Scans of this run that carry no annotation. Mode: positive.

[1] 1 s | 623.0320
peak_list = [(289.930, 5), (331.944, 10), (351.951, 7), (393.963, 19), (413.971, 13), (415.967, 13), (455.983, 19), (457.979, 6), (475.989, 19), (477.985, 32), (540.004, 91), (541.006, 10), (558.015, 28), (623.032, 100)]

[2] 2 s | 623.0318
peak_list = [(289.930, 6), (331.944, 9), (351.952, 8), (393.963, 17), (413.969, 11), (415.967, 10), (455.982, 15), (457.979, 5), (475.989, 16), (477.984, 32), (540.004, 77), (541.006, 10), (558.014, 25), (623.032, 100)]

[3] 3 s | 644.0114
peak_list = [(185.112, 9), (299.046, 6), (414.932, 4), (438.907, 5), (479.912, 4), (540.010, 4), (582.014, 4), (602.022, 34), (603.024, 10), (622.025, 11), (644.008, 100)]

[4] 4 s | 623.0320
peak_list = [(289.932, 6), (331.942, 10), (351.949, 7), (393.963, 20), (413.971, 11), (415.965, 12), (455.982, 18), (457.980, 5), (475.990, 19), (477.986, 34), (540.004, 88), (541.005, 10), (558.015, 30), (623.031, 100)]

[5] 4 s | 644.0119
peak_list = [(325.199, 5), (375.121, 4), (552.992, 4), (582.026, 4), (602.021, 27), (603.023, 14), (620.353, 4), (622.031, 8), (634.578, 4), (637.965, 6), (644.011, 100)]

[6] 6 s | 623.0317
peak_list = [(289.930, 6), (331.943, 10), (351.951, 7), (393.964, 22), (413.970, 13), (415.966, 10), (455.982, 16), (457.979, 6), (475.990, 18), (477.984, 35), (540.004, 89), (541.008, 10), (558.015, 28), (623.032, 100)]

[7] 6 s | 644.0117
peak_list = [(223.037, 4), (237.060, 4), (290.785, 4), (310.980, 5), (419.096, 4), (455.972, 6), (518.003, 4), (602.019, 26), (644.013, 100)]

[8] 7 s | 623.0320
peak_list = [(289.930, 6), (331.942, 11), (351.950, 8), (393.964, 21), (413.972, 12), (415.966, 11), (455.982, 16), (457.977, 5), (475.990, 22), (477.985, 32), (540.005, 89), (541.006, 9), (558.015, 27), (623.032, 100)]

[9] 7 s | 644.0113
peak_list = [(270.965, 4), (310.982, 4), (324.881, 4), (352.861, 4), (354.025, 4), (355.152, 5), (497.460, 4), (518.007, 5), (584.012, 4), (602.024, 30), (603.033, 5), (622.028, 6), (644.010, 100)]

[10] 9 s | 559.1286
peak_list = [(206.907, 3), (288.910, 3), (414.849, 3), (441.152, 5), (559.130, 100)]

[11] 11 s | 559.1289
peak_list = [(204.963, 3), (225.033, 5), (285.009, 3), (299.048, 3), (559.130, 100)]

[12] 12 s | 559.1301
peak_list = [(357.063, 3), (431.789, 3), (559.129, 100)]

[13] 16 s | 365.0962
peak_list = [(82.910, 4), (148.995, 5), (185.020, 15), (200.982, 4), (203.034, 100), (204.035, 9), (231.999, 5), (245.076, 4), (259.078, 4), (288.932, 4), (305.142, 6), (363.157, 5), (363.190, 9), (365.097, 76)]

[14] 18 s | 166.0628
peak_list = [(84.926, 100), (91.023, 6), (102.939, 10), (103.023, 42), (120.052, 65), (160.088, 5)]

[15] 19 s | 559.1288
peak_list = [(357.061, 8), (559.129, 100)]

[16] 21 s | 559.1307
peak_list = [(220.915, 4), (336.888, 3), (559.130, 100)]

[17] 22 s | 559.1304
peak_list = [(134.980, 3), (221.006, 3), (224.045, 3), (414.070, 3), (432.862, 3), (464.035, 3), (559.128, 100)]

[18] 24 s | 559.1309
peak_list = [(225.028, 4), (250.927, 3), (357.060, 4), (559.129, 100)]

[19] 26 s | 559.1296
peak_list = [(559.129, 100)]

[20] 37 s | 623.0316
peak_list = [(289.930, 7), (331.944, 12), (351.951, 7), (393.964, 20), (413.971, 14), (415.966, 13), (455.984, 16), (457.978, 5), (475.990, 20), (477.985, 36), (540.004, 96), (541.007, 10), (558.014, 31), (623.031, 100)]

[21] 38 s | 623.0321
peak_list = [(289.930, 6), (331.944, 10), (351.950, 7), (393.963, 19), (413.971, 13), (415.966, 11), (455.982, 17), (457.979, 6), (475.990, 18), (477.985, 36), (540.004, 88), (541.006, 9), (558.015, 29), (623.032, 100)]

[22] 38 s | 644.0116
peak_list = [(237.059, 5), (355.059, 6), (526.462, 5), (581.970, 4), (602.016, 20), (622.028, 9), (639.963, 5), (644.010, 100)]

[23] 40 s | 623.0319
peak_list = [(289.930, 7), (331.944, 9), (351.951, 7), (393.963, 20), (413.970, 12), (415.966, 12), (455.983, 17), (457.977, 5), (475.990, 19), (477.985, 33), (540.004, 86), (541.007, 8), (558.015, 26), (623.032, 100)]

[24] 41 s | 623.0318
peak_list = [(289.930, 5), (331.943, 10), (351.951, 7), (393.963, 19), (413.971, 13), (415.966, 11), (455.983, 17), (457.979, 5), (475.989, 20), (477.985, 32), (540.003, 85), (541.007, 9), (558.015, 26), (623.032, 100)]

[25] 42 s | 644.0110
peak_list = [(108.956, 5), (158.988, 5), (455.989, 6), (519.993, 5), (540.006, 9), (602.021, 49), (603.026, 9), (622.025, 5), (644.011, 100)]

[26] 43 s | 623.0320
peak_list = [(289.931, 6), (331.943, 11), (351.951, 7), (393.963, 19), (413.970, 12), (415.965, 13), (455.982, 17), (457.979, 6), (475.990, 22), (477.985, 33), (540.004, 90), (541.007, 10), (558.014, 30), (623.031, 100)]

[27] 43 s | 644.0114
peak_list = [(539.994, 5), (582.028, 8), (602.020, 59), (644.011, 100)]

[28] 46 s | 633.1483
peak_list = [(285.904, 4), (317.199, 6), (534.857, 4), (622.024, 6), (633.152, 100)]

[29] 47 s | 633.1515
peak_list = [(425.920, 4), (633.151, 100)]

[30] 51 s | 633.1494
peak_list = [(481.790, 5), (622.039, 12), (633.151, 100)]

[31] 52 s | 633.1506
peak_list = [(244.955, 4), (288.913, 4), (357.062, 4), (528.831, 4), (622.025, 8), (633.151, 100)]

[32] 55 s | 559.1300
peak_list = [(559.129, 100)]

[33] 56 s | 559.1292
peak_list = [(415.132, 4), (445.076, 4), (559.129, 100)]

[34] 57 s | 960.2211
peak_list = [(149.020, 9), (281.039, 8), (339.185, 52), (340.188, 18), (341.200, 13), (342.204, 13), (343.217, 7), (357.196, 10), (358.199, 7), (644.013, 100), (645.019, 6), (957.287, 7), (958.277, 5)]

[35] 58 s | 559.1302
peak_list = [(284.835, 3), (559.130, 100)]

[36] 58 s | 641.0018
peak_list = [(223.047, 10), (602.018, 100), (603.014, 11), (622.036, 20), (638.146, 15), (639.153, 10)]

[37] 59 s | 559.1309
peak_list = [(308.955, 3), (376.838, 3), (455.401, 3), (557.151, 3), (559.131, 100)]

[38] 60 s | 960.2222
peak_list = [(221.064, 5), (339.181, 55), (340.187, 17), (341.199, 28), (342.200, 9), (357.193, 8), (359.020, 7), (429.085, 6), (504.103, 5), (622.026, 17), (644.011, 100), (645.011, 22)]

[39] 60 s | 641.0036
peak_list = [(167.045, 11), (225.031, 12), (355.061, 11), (366.871, 12), (518.007, 12), (528.821, 11), (540.010, 16), (546.248, 12), (602.023, 100), (603.085, 10), (622.029, 16), (638.144, 11)]

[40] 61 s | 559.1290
peak_list = [(428.901, 4), (559.129, 100)]

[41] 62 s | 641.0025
peak_list = [(317.495, 20), (602.024, 100), (622.012, 17), (638.146, 18)]

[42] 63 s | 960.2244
peak_list = [(300.047, 5), (339.183, 62), (340.187, 9), (341.200, 23), (355.055, 5), (357.188, 16), (429.084, 6), (611.383, 6), (622.029, 10), (644.015, 100), (645.017, 10), (957.254, 5)]

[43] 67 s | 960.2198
peak_list = [(90.943, 6), (339.182, 39), (340.187, 8), (341.201, 26), (343.216, 8), (355.057, 12), (357.194, 11), (644.014, 100), (645.010, 17), (958.240, 5)]

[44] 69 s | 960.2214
peak_list = [(239.077, 6), (339.181, 48), (340.182, 19), (341.197, 23), (342.203, 5), (355.066, 6), (357.200, 8), (520.424, 5), (622.028, 9), (644.009, 100), (645.009, 16), (646.006, 5), (958.288, 5)]

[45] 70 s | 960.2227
peak_list = [(146.976, 7), (239.082, 11), (339.182, 41), (340.187, 16), (341.198, 20), (357.190, 9), (448.463, 6), (622.033, 13), (644.013, 100), (645.019, 22), (663.688, 5)]

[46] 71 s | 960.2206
peak_list = [(339.183, 46), (340.188, 10), (341.202, 28), (357.194, 12), (415.031, 5), (622.029, 7), (644.009, 100), (645.008, 16), (958.270, 7)]

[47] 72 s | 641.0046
peak_list = [(358.856, 13), (517.057, 11), (602.022, 100), (603.012, 12), (622.032, 16), (638.150, 43)]

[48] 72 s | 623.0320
peak_list = [(289.929, 5), (331.944, 11), (351.950, 7), (393.963, 17), (413.970, 11), (415.966, 12), (455.983, 16), (457.977, 5), (475.990, 20), (477.985, 33), (540.004, 84), (541.005, 9), (558.015, 29), (623.031, 100)]

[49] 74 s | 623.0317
peak_list = [(289.930, 6), (331.943, 10), (351.951, 8), (393.962, 19), (413.971, 13), (415.966, 11), (455.982, 17), (457.979, 5), (475.990, 18), (477.985, 32), (540.004, 89), (541.006, 8), (558.016, 28), (623.032, 100)]

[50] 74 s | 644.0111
peak_list = [(260.910, 5), (288.903, 4), (540.012, 6), (561.998, 5), (582.022, 5), (602.023, 28), (604.028, 4), (622.020, 5), (637.962, 4), (644.009, 100)]

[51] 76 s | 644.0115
peak_list = [(130.976, 5), (582.016, 8), (602.023, 37), (603.024, 12), (622.028, 7), (637.971, 5), (644.009, 100)]

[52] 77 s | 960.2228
peak_list = [(299.050, 7), (339.182, 56), (340.190, 12), (341.199, 40), (357.203, 12), (359.016, 6), (554.790, 6), (622.034, 9), (643.929, 6), (644.011, 100), (644.988, 5), (830.257, 5), (957.269, 4)]

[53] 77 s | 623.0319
peak_list = [(289.930, 6), (331.942, 11), (351.950, 8), (393.964, 20), (413.970, 15), (415.965, 14), (455.983, 20), (457.980, 7), (475.990, 23), (477.985, 35), (540.004, 93), (541.007, 11), (558.015, 32), (623.032, 100)]

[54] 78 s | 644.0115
peak_list = [(537.936, 5), (582.745, 4), (597.967, 4), (602.021, 22), (622.030, 7), (644.011, 100)]

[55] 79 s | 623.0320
peak_list = [(289.932, 5), (331.943, 9), (351.951, 7), (393.963, 20), (413.971, 14), (415.966, 11), (455.982, 17), (457.978, 5), (475.990, 20), (477.985, 32), (540.004, 85), (541.008, 10), (558.014, 26), (623.031, 100)]

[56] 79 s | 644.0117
peak_list = [(313.200, 7), (355.064, 5), (457.463, 5), (582.013, 8), (602.025, 22), (603.026, 6), (617.968, 5), (644.010, 100)]

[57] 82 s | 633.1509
peak_list = [(602.015, 4), (622.031, 5), (631.175, 6), (633.150, 100)]

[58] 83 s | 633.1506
peak_list = [(113.787, 5), (294.897, 4), (633.147, 100)]

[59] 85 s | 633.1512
peak_list = [(394.904, 3), (622.025, 3), (633.149, 100)]

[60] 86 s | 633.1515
peak_list = [(472.954, 4), (500.745, 4), (622.033, 9), (631.166, 7), (633.152, 100)]

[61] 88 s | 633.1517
peak_list = [(357.056, 4), (622.033, 6), (633.148, 100)]

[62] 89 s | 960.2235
peak_list = [(225.025, 5), (226.933, 4), (239.075, 6), (339.180, 40), (340.193, 10), (341.153, 4), (341.195, 23), (342.199, 4), (357.197, 14), (622.036, 5), (644.011, 100), (645.011, 17)]

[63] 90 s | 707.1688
peak_list = [(158.942, 6), (557.353, 5), (602.019, 26), (622.033, 15), (644.017, 53), (645.018, 14), (707.172, 100)]

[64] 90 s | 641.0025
peak_list = [(458.987, 11), (593.091, 10), (602.018, 100), (603.039, 9), (604.021, 9), (622.025, 13)]

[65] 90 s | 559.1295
peak_list = [(287.006, 3), (388.093, 3), (404.832, 4), (559.129, 100)]

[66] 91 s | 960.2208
peak_list = [(339.183, 56), (339.274, 6), (340.186, 8), (341.197, 23), (343.203, 5), (357.195, 7), (622.033, 18), (644.009, 100), (645.017, 13), (646.027, 5), (715.192, 5), (828.947, 5)]

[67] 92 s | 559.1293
peak_list = [(301.055, 4), (302.906, 3), (416.868, 3), (502.186, 3), (559.129, 100)]

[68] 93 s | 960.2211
peak_list = [(226.932, 6), (239.079, 4), (281.039, 4), (300.044, 5), (339.181, 36), (340.190, 10), (341.196, 25), (355.062, 6), (357.193, 12), (358.200, 5), (359.018, 7), (644.010, 100), (645.002, 7), (958.257, 6)]

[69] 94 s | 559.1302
peak_list = [(220.918, 4), (262.991, 5), (408.906, 4), (559.127, 100)]

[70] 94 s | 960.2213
peak_list = [(284.995, 4), (299.048, 4), (336.141, 5), (339.184, 25), (339.275, 4), (340.185, 19), (341.197, 16), (342.206, 5), (357.193, 7), (644.014, 100), (645.010, 11)]

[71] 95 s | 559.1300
peak_list = [(301.049, 4), (357.056, 7), (559.128, 100)]

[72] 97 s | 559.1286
peak_list = [(335.850, 4), (344.869, 4), (357.054, 4), (391.164, 4), (469.375, 3), (559.131, 100)]

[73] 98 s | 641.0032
peak_list = [(207.022, 9), (366.893, 10), (505.500, 10), (602.018, 100), (603.023, 21), (622.026, 16), (638.144, 11)]

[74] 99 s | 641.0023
peak_list = [(355.061, 18), (497.945, 16), (544.115, 14), (602.021, 100), (603.037, 21), (622.028, 29), (638.149, 21), (639.156, 18)]

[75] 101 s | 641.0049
peak_list = [(428.840, 13), (601.972, 16), (602.022, 100), (603.024, 24), (622.031, 13), (638.158, 22)]

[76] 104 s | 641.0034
peak_list = [(339.189, 16), (460.868, 15), (525.052, 16), (602.022, 100), (603.022, 31), (622.019, 26), (637.971, 15), (638.147, 35)]

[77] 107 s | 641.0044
peak_list = [(355.061, 18), (539.998, 16), (602.023, 100), (603.027, 20), (622.027, 25), (638.146, 55)]

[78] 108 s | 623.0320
peak_list = [(289.930, 5), (331.943, 8), (351.950, 7), (393.963, 19), (413.971, 12), (415.967, 11), (455.983, 17), (457.979, 5), (475.989, 19), (477.984, 32), (540.004, 82), (541.008, 9), (558.015, 25), (623.032, 100)]

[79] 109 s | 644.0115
peak_list = [(336.986, 5), (582.011, 5), (602.023, 37), (603.027, 5), (622.030, 11), (630.993, 4), (637.994, 4), (644.014, 100)]

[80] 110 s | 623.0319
peak_list = [(289.930, 6), (331.944, 10), (351.950, 7), (393.963, 19), (413.970, 13), (415.965, 10), (455.983, 15), (457.980, 6), (475.990, 19), (477.985, 32), (540.004, 91), (541.005, 10), (558.016, 29), (623.032, 100)]

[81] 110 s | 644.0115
peak_list = [(276.924, 5), (355.061, 6), (393.962, 6), (540.009, 7), (582.015, 9), (602.022, 36), (603.027, 11), (619.964, 6), (644.011, 100)]

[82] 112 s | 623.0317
peak_list = [(289.929, 4), (331.943, 9), (351.950, 7), (393.963, 16), (413.970, 11), (415.966, 11), (455.983, 15), (475.989, 17), (477.985, 31), (478.985, 4), (540.004, 78), (541.005, 8), (558.015, 25), (623.032, 100)]

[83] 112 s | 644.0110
peak_list = [(477.980, 7), (540.009, 6), (602.022, 27), (603.014, 7), (622.013, 5), (644.012, 100)]

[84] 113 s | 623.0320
peak_list = [(289.930, 5), (331.944, 10), (351.951, 7), (393.963, 20), (413.971, 13), (415.966, 10), (455.982, 15), (457.979, 6), (475.990, 17), (477.985, 32), (540.004, 80), (541.005, 10), (558.015, 25), (623.032, 100)]

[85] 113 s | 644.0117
peak_list = [(455.944, 5), (518.995, 5), (539.999, 7), (602.025, 44), (603.027, 11), (622.031, 12), (644.010, 100)]

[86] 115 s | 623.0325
peak_list = [(289.931, 5), (331.944, 10), (351.951, 7), (393.963, 19), (413.971, 12), (415.966, 14), (455.982, 15), (457.980, 6), (475.990, 20), (477.986, 36), (540.004, 87), (541.009, 10), (558.015, 28), (623.032, 100)]

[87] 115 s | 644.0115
peak_list = [(122.018, 6), (158.938, 5), (582.010, 7), (602.023, 51), (603.021, 6), (637.975, 7), (644.012, 100)]

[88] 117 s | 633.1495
peak_list = [(299.045, 5), (498.794, 5), (512.243, 4), (622.029, 10), (633.152, 100)]

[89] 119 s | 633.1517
peak_list = [(299.052, 4), (352.856, 4), (622.023, 6), (633.150, 100)]

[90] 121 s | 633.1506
peak_list = [(468.867, 4), (622.024, 9), (633.150, 100)]

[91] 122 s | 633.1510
peak_list = [(622.007, 5), (633.147, 100)]

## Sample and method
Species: Cyanobacteria
Acquired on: maXis
Method: C18 reversed phase, ESI, maXis Q-TOF
Title: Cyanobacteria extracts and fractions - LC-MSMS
